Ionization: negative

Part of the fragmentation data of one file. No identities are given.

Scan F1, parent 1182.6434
top (> 60 %)	457.079 169.015
mid (5–25 %)	915.164 305.068 125.025

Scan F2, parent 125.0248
top (> 60 %)	125.025
mid (5–25 %)	123.010

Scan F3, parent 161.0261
top (> 60 %)	125.025
mid (5–25 %)	161.025 137.024 126.028

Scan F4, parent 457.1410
top (> 60 %)	169.014
mid (5–25 %)	305.068 170.018 169.050 125.025

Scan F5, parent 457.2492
top (> 60 %)	169.014
mid (5–25 %)	305.068 170.018 169.050 125.025

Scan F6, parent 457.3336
top (> 60 %)	169.014
mid (5–25 %)	305.068 170.018 169.050 125.025

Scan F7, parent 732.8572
top (> 60 %)	248.960
high (25–60 %)	384.936 316.948 180.973
mid (5–25 %)	588.900 520.909 452.923 206.973 198.937 112.986

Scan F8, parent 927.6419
top (> 60 %)	457.078 169.014
mid (5–25 %)	915.162 305.068 169.050 125.025

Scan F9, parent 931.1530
top (> 60 %)	457.078 169.014
mid (5–25 %)	915.162 305.068 169.050 125.025

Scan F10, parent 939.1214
top (> 60 %)	457.078 169.014
mid (5–25 %)	915.162 305.068 125.025

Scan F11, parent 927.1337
top (> 60 %)	457.078 169.014
mid (5–25 %)	915.162 305.068 125.025

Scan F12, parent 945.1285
top (> 60 %)	457.079 169.015
mid (5–25 %)	915.164 305.068 169.051 125.025

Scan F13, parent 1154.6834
top (> 60 %)	457.077 169.014
mid (5–25 %)	915.161 305.067 125.025

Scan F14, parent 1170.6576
top (> 60 %)	457.077 169.014
mid (5–25 %)	915.161 305.067 125.025

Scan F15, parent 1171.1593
top (> 60 %)	457.077 169.014
mid (5–25 %)	915.161 305.067 125.025

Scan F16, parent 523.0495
top (> 60 %)	457.077 169.014
mid (5–25 %)	305.067 170.018 169.050 125.025

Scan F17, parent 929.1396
top (> 60 %)	457.078 169.014
mid (5–25 %)	915.162 305.068 169.050 125.025

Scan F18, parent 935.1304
top (> 60 %)	457.077 169.014
mid (5–25 %)	915.161 305.067 169.050 125.025

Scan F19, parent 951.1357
top (> 60 %)	457.077 169.014
mid (5–25 %)	915.161 305.067 125.025

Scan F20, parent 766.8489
top (> 60 %)	248.960
high (25–60 %)	384.936 316.948 180.973
mid (5–25 %)	588.900 520.909 452.923 206.973 198.937 112.986

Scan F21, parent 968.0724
top (> 60 %)	457.077 169.014
mid (5–25 %)	915.161 305.067 125.025

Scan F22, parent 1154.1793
top (> 60 %)	169.014
mid (5–25 %)	305.066 170.018 125.024
low (≤ 5 %)	169.050

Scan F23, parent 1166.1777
top (> 60 %)	169.014
high (25–60 %)	457.077
mid (5–25 %)	305.066 170.018 125.024
low (≤ 5 %)	915.161 169.050

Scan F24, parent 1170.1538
top (> 60 %)	169.014
high (25–60 %)	457.077
mid (5–25 %)	915.161 305.066 170.018 125.024

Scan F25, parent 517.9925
top (> 60 %)	457.077 169.014
mid (5–25 %)	305.066 170.018 125.024
low (≤ 5 %)	169.050

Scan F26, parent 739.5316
top (> 60 %)	510.995 479.059 193.014 161.025
high (25–60 %)	527.042 493.054 137.025
mid (5–25 %)	495.044 219.067 126.029

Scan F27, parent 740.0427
top (> 60 %)	125.025
high (25–60 %)	510.995 479.059
mid (5–25 %)	527.042 493.054 219.067 171.019 165.020 161.025 137.025

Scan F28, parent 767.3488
top (> 60 %)	112.986
high (25–60 %)	249.965 206.973 198.937
mid (5–25 %)	604.870 536.883 400.909 385.939 334.911 235.926

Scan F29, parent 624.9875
top (> 60 %)	169.014
high (25–60 %)	457.077
mid (5–25 %)	305.067 170.018 125.025
low (≤ 5 %)	510.995 479.059 161.025

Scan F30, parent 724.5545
top (> 60 %)	493.054
high (25–60 %)	520.994 509.991 495.042 289.072
mid (5–25 %)	499.044 358.992 342.995 250.998 124.018

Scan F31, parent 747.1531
top (> 60 %)	747.159 289.072
high (25–60 %)	579.144

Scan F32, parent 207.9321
top (> 60 %)	169.014
high (25–60 %)	125.025
mid (5–25 %)	170.019 161.026
low (≤ 5 %)	193.014 137.028

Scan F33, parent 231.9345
top (> 60 %)	169.015
mid (5–25 %)	170.019 161.023 125.025

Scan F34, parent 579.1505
top (> 60 %)	289.071

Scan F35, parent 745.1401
top (> 60 %)	206.973

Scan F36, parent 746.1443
top (> 60 %)	206.973 169.015
high (25–60 %)	125.025

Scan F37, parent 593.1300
top (> 60 %)	190.930

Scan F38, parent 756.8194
top (> 60 %)	400.909 394.889 232.988 190.930
high (25–60 %)	672.861 326.904 258.913 162.984 146.938 145.932

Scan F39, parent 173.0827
top (> 60 %)	169.017
high (25–60 %)	146.939

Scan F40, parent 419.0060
top (> 60 %)	273.078 189.052 187.076 169.016
high (25–60 %)	299.000 205.088 146.939

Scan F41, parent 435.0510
top (> 60 %)	273.078 189.052 187.076 169.016
high (25–60 %)	372.993 299.000 229.084 205.088 146.939

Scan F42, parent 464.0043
top (> 60 %)	435.050 372.994 273.077 205.089 189.059 187.077 169.012 146.938

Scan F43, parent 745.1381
top (> 60 %)	206.971
mid (5–25 %)	190.927

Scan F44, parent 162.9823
top (> 60 %)	134.867

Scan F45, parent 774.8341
top (> 60 %)	206.973 198.937
high (25–60 %)	604.870 400.909 235.926
mid (5–25 %)	385.939 332.921 250.965 232.988 190.930

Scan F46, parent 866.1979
top (> 60 %)	190.924

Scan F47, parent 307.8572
top (> 60 %)	289.069 206.974 190.928 169.014
high (25–60 %)	305.062

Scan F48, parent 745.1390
top (> 60 %)	305.066 190.927

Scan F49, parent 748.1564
top (> 60 %)	206.975
high (25–60 %)	190.931 134.865
mid (5–25 %)	305.069 146.940

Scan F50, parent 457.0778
top (> 60 %)	206.973

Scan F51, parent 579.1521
top (> 60 %)	206.975
high (25–60 %)	190.929

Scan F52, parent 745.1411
top (> 60 %)	206.972
high (25–60 %)	190.929 180.902 146.937
mid (5–25 %)	162.984

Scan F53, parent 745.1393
top (> 60 %)	169.020

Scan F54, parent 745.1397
top (> 60 %)	289.072
high (25–60 %)	595.144 305.067 287.059

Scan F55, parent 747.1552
top (> 60 %)	747.153 305.067 289.073 169.012
high (25–60 %)	577.132

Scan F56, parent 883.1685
top (> 60 %)	206.972
high (25–60 %)	305.065 190.927 169.014
mid (5–25 %)	134.863

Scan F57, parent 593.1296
top (> 60 %)	206.973

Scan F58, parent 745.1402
top (> 60 %)	305.067 289.070
high (25–60 %)	169.013

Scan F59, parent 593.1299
top (> 60 %)	305.068 206.972
high (25–60 %)	289.075 169.016 132.870

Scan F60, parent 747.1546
top (> 60 %)	305.068
